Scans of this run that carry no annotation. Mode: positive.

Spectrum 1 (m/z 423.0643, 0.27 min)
strong (>30%): 203.053 365.106
medium (5-30%): 185.042 366.110
weak (<5%): 186.046 204.057 221.062 367.109

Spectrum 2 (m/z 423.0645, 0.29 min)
strong (>30%): 203.053 365.106
medium (5-30%): 185.043 366.109
weak (<5%): 186.044 204.057 221.064 367.112

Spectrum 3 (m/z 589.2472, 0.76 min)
strong (>30%): 201.126 247.128
medium (5-30%): 86.098 132.103 166.079 187.107 212.093 229.118 248.140 249.130 365.104 366.107
weak (<5%): 367.106

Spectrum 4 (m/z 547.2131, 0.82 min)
strong (>30%): 188.071
medium (5-30%): 146.061 189.074 205.097
weak (<5%): 144.080 159.091 206.101

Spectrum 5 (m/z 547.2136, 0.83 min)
strong (>30%): 188.071
medium (5-30%): 146.060 189.074 205.097
weak (<5%): 132.082 144.083 147.065 159.091 206.101

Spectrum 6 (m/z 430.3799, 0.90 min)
strong (>30%): 165.090 188.071
medium (5-30%): 146.060 164.084 166.094 189.075 205.096 227.082 229.155 430.378
weak (<5%): 97.030 121.066 136.089 137.093 147.062 149.097 165.049 167.091 177.096 191.107 243.046 249.068

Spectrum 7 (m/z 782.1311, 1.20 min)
strong (>30%): 144.081
medium (5-30%): 145.085 161.107 622.030
weak (<5%): 146.085 162.110 623.031

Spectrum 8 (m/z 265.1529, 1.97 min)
strong (>30%): 145.029 177.056
medium (5-30%): 89.042 91.052 117.034 120.081 134.039 146.029 146.061 149.061 166.076 175.077 178.060

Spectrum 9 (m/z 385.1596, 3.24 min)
strong (>30%): 160.075 188.070 206.081
medium (5-30%): 118.067 120.083 130.066 131.070 146.060 170.059 175.045 189.073 207.084
weak (<5%): 84.043 127.039 144.080 172.074

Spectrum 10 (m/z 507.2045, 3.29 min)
strong (>30%): 507.206
medium (5-30%): 120.082 123.121 165.091 244.117 246.128 305.082 345.152 347.095 365.102 505.241

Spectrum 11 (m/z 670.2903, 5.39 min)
strong (>30%): 622.028
medium (5-30%): 185.093 213.088 233.130 261.124 348.156 376.150 623.031
weak (<5%): 332.171 365.147 495.228 523.224 539.999 642.288

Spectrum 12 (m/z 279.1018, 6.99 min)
strong (>30%): 167.086 178.077 195.081
medium (5-30%): 105.034 152.063 165.070 166.076 168.088 177.070 179.085 194.071 196.080 205.074 223.074 233.060
weak (<5%): 145.030

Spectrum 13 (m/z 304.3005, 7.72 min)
strong (>30%): 304.300
medium (5-30%): 80.050

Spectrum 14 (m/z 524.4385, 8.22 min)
strong (>30%): 165.091 191.140
medium (5-30%): 166.094 191.104 192.140 205.123

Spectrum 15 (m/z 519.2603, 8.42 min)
strong (>30%): 165.091 519.261
medium (5-30%): 166.096 191.142 251.046 307.107 363.170 364.176 419.237 516.443
weak (<5%): 175.143

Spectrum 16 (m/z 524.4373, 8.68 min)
strong (>30%): 165.091 191.139
medium (5-30%): 88.078 166.096 192.141
weak (<5%): 137.095 148.094

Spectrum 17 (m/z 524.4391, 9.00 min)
strong (>30%): 165.091 191.139
medium (5-30%): 166.094 192.142
weak (<5%): 88.076 95.087 109.102 113.085 137.097 148.095 167.098 177.094 179.106 203.054 205.122 411.346 429.375 522.603

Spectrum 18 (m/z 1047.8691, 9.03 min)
strong (>30%): 191.139
medium (5-30%): 192.143 307.264 619.503 620.506
weak (<5%): 133.089 165.091 177.112 193.141 308.261 617.493 618.494 621.512 1046.246

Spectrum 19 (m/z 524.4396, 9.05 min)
strong (>30%): 165.091 191.139
medium (5-30%): 166.095 192.144
weak (<5%): 88.077 100.075 113.084 122.074 137.097 148.098 163.108 165.046 177.091 179.107 205.120 429.370 522.601

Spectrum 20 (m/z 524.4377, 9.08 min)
strong (>30%): 165.091 191.139
medium (5-30%): 166.095 192.142
weak (<5%): 88.077 95.087 137.097 148.097 149.094 173.131 203.142 205.121 522.598

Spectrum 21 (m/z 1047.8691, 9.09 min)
strong (>30%): 191.140
medium (5-30%): 192.142 307.262 619.505 620.507
weak (<5%): 89.061 133.085 165.092 177.114 191.099 193.147 203.140 263.239 308.269 618.490 621.513 1045.738 1046.256

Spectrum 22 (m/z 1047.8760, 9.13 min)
strong (>30%): 191.139
medium (5-30%): 192.144 307.263 619.506 620.509
weak (<5%): 133.086 191.085 203.140 263.235 308.266 617.494 618.516 621.507 1045.739 1046.254

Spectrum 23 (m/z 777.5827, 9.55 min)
strong (>30%): 307.266 777.585
medium (5-30%): 133.086 184.074 308.269 309.275 497.343
weak (<5%): 89.063 149.133 177.109 195.122 245.227 263.243 348.251 774.757 775.577

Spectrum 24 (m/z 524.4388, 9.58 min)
strong (>30%): 165.091 191.139
medium (5-30%): 166.095 192.142 205.122
weak (<5%): 88.077 100.076 113.086 137.097 148.096 149.099 167.096 177.093 191.079 522.597

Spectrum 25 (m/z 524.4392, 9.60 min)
strong (>30%): 165.091 191.139
medium (5-30%): 166.095 192.143 205.122
weak (<5%): 88.077 137.097 148.097 163.071 165.055 173.128 177.091 522.598

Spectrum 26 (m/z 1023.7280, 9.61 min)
strong (>30%): 307.264
medium (5-30%): 133.086 177.110 245.226 263.239 308.265 309.278 1020.039 1020.351 1023.727
weak (<5%): 89.060 95.086 151.148 165.093 195.125 239.152 283.177 289.255 305.250 311.294 351.284 385.257 599.502 877.492 965.635 1019.715 1020.706 1021.039

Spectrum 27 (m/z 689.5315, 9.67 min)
strong (>30%): 409.294 689.534
medium (5-30%): 410.295
weak (<5%): 133.083 307.268 686.460

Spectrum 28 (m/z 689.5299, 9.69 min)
strong (>30%): 409.292 689.531
medium (5-30%): 410.294
weak (<5%): 165.093 307.258 411.295 686.474 686.956

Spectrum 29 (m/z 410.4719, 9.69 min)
strong (>30%): 410.472
medium (5-30%): 184.074
weak (<5%): 125.001 264.264

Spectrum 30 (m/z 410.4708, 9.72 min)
strong (>30%): 410.473
medium (5-30%): 184.073
weak (<5%): 109.103 158.189 186.226 264.268

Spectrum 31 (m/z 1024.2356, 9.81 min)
strong (>30%): 307.263 1024.232
medium (5-30%): 133.087 177.113 245.228 263.238 308.265 309.277 1020.365 1020.710
weak (<5%): 89.060 95.087 109.101 123.117 149.134 165.091 175.148 195.121 239.150 264.241 283.180 283.264 289.254 351.292 1020.032 1021.036 1021.370 1021.750

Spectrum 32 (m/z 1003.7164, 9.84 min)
strong (>30%): 307.264
medium (5-30%): 133.086 177.112 195.124 245.228 263.238 306.280 308.267 309.277 599.502 1001.717 1002.216 1003.720
weak (<5%): 89.062 109.100 135.118 165.093 239.150 246.229 311.292 327.203 333.277 351.290 573.508 600.505 950.303 1000.328 1000.675

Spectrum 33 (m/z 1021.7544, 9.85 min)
strong (>30%): 307.263
medium (5-30%): 133.087 245.226 263.237 308.266 309.276 1020.036
weak (<5%): 89.061 95.086 109.101 121.103 149.133 165.092 177.111 179.179 195.121 239.149 264.241 283.174 289.256 325.271 327.199 333.275 351.289 363.248 1018.710 1019.695 1021.751

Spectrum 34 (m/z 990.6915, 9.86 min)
strong (>30%): 307.263
medium (5-30%): 89.061 133.087 177.112 245.227 263.237 308.266 309.274 990.685
weak (<5%): 109.102 137.132 147.116 149.134 165.091 195.124 239.150 264.240 283.179 289.252 310.278 311.289 560.466 585.396 629.420 935.636 936.307 988.709 988.831

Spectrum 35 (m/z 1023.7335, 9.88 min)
strong (>30%): 307.263
medium (5-30%): 133.086 245.225 263.237 308.265 309.277 1020.039 1020.366 1020.699 1023.732
weak (<5%): 89.061 95.086 123.115 177.112 195.121 239.147 264.239 283.176 289.252 305.243 311.296 327.204 351.290 363.246 965.657 1019.702 1021.033 1021.374

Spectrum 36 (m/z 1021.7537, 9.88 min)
strong (>30%): 307.263
medium (5-30%): 133.086 245.228 263.237 308.267 309.277 1019.698 1020.037
weak (<5%): 89.060 95.086 137.132 147.117 161.134 163.149 177.113 179.177 195.122 239.148 264.240 283.176 289.253 311.294 319.221 333.280 351.289 965.989 1018.741 1021.743

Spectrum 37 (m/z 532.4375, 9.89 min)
strong (>30%): 165.091
medium (5-30%): 148.099 149.101 165.038 166.093 191.138 203.054 205.124 205.152 365.110 430.384 532.434

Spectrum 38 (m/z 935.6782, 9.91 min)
strong (>30%): 307.264
medium (5-30%): 89.061 133.086 165.092 177.113 263.237 308.266 309.280 935.679
weak (<5%): 95.087 109.103 134.092 147.117 163.149 166.094 195.122 239.150 245.228 264.241 289.253 311.292 351.289 442.380 481.262 502.429 503.430 931.792 932.805

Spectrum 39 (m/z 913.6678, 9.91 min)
strong (>30%): 307.263
medium (5-30%): 89.062 133.086 165.091 177.113 245.227 263.239 308.266 309.276 913.668
weak (<5%): 81.072 95.087 109.103 121.101 123.119 175.148 195.123 289.255 311.291 351.286 482.477 486.432 487.432 488.447 488.486 489.454 613.429 910.665

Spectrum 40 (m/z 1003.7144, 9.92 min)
strong (>30%): 307.264
medium (5-30%): 133.087 177.112 245.227 263.236 306.279 308.267 309.276 599.505 1001.718 1003.722
weak (<5%): 89.061 95.087 123.116 149.135 151.099 163.150 165.089 195.121 239.147 264.244 283.174 311.295 351.289 600.511 950.313 1000.330 1000.705

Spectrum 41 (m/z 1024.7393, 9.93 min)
strong (>30%): 307.264
medium (5-30%): 133.085 245.226 263.236 308.267 309.275 1024.733
weak (<5%): 89.062 151.095 165.164 177.113 195.123 239.148 246.228 264.242 283.175 283.261 289.254 311.289 325.275 333.280 351.291 363.244 1020.710 1021.034 1021.382 1021.744 1022.722

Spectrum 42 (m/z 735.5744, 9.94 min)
strong (>30%): 307.264 611.415 733.558
medium (5-30%): 89.061 109.100 133.089 147.115 163.149 165.093 165.130 175.145 177.116 184.074 191.140 245.224 263.238 308.267 309.281 311.291 327.200 349.183 501.301 515.321 529.328 536.507 554.515 612.419 657.375

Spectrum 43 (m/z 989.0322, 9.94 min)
strong (>30%): 307.263
medium (5-30%): 133.086 177.113 239.152 245.226 263.238 308.267 309.275 560.467
weak (<5%): 89.059 95.087 109.100 151.099 165.092 195.123 221.140 283.176 283.262 289.253 311.295 325.272 327.200 351.288 985.326 985.658 985.983 986.337 986.682

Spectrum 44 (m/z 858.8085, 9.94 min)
strong (>30%): 165.091 307.263 429.373 430.440 431.445 858.804
medium (5-30%): 89.061 133.087 166.095 177.108 245.226 263.237 308.267 309.276 311.292 417.409 428.427 430.377 431.380 432.446 675.636
weak (<5%): 109.101 123.115 184.072 239.151 264.239 283.174 436.456

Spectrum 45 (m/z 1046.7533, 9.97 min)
strong (>30%): 191.139 307.264
medium (5-30%): 133.086 177.111 245.228 263.239 308.266 309.276 619.508 620.509 1046.747
weak (<5%): 89.061 109.102 123.118 165.091 192.144 195.123 239.150 283.178 283.264 289.254 311.293 333.280 351.294 880.748 990.348 990.678 991.025

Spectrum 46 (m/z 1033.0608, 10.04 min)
strong (>30%): 307.264
medium (5-30%): 133.086 177.112 195.124 245.227 263.238 308.266 309.276
weak (<5%): 89.061 109.102 123.115 147.119 151.096 221.143 239.149 264.236 283.174 283.264 305.248 310.277 311.296 327.203 333.282 351.291 821.619 865.629 980.322 981.001

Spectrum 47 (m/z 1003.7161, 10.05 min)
strong (>30%): 307.264
medium (5-30%): 133.087 177.113 245.226 263.237 283.177 306.280 308.268 309.277 1001.720
weak (<5%): 89.060 109.101 147.117 195.122 239.149 264.243 289.254 311.293 327.202 333.282 351.289 599.500 950.630 950.979 1000.335 1000.673 1000.742 1003.720

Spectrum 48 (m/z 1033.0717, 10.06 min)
strong (>30%): 307.264
medium (5-30%): 133.087 177.113 239.150 245.227 263.238 308.267 309.276
weak (<5%): 89.061 111.118 123.118 135.119 137.132 151.097 161.134 175.148 195.122 264.243 283.176 283.263 289.255 305.246 311.293 325.275 327.200 333.277 351.289 865.643

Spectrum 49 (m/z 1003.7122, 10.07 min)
strong (>30%): 307.264
medium (5-30%): 89.061 133.087 177.112 245.226 263.237 306.279 308.268 309.277 1001.721 1003.727
weak (<5%): 109.102 121.102 147.117 165.091 195.125 239.149 283.178 289.253 311.295 327.200 333.281 351.291 599.506 950.638 950.980 1000.336 1000.675

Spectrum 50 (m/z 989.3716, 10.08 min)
strong (>30%): 307.263
medium (5-30%): 133.087 177.112 239.150 245.227 263.237 283.174 308.267 309.274 560.464
weak (<5%): 89.061 95.086 109.102 123.118 137.133 165.092 195.121 221.139 264.242 289.252 311.294 333.277 541.371 561.472 585.396 629.421 935.973 986.674

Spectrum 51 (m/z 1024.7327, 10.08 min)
strong (>30%): 307.263
medium (5-30%): 133.087 263.237 308.267 309.276 1024.734
weak (<5%): 89.061 95.086 109.101 123.117 147.118 177.113 195.123 239.149 245.225 264.240 283.177 289.256 310.283 311.293 341.231 351.290 385.260 1007.649 1020.704 1021.036 1022.261 1022.746

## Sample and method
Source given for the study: food metagenome
Acquired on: maXis
Method: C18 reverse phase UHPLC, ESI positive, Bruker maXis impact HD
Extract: ethanol-water (9:1)
Setting: liquid
Material: Noodle_soup_with_vegetables_Asian_style
Food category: food_source_plant
Dataset: GFOP - Food - Beverage - Data set 1
Accession: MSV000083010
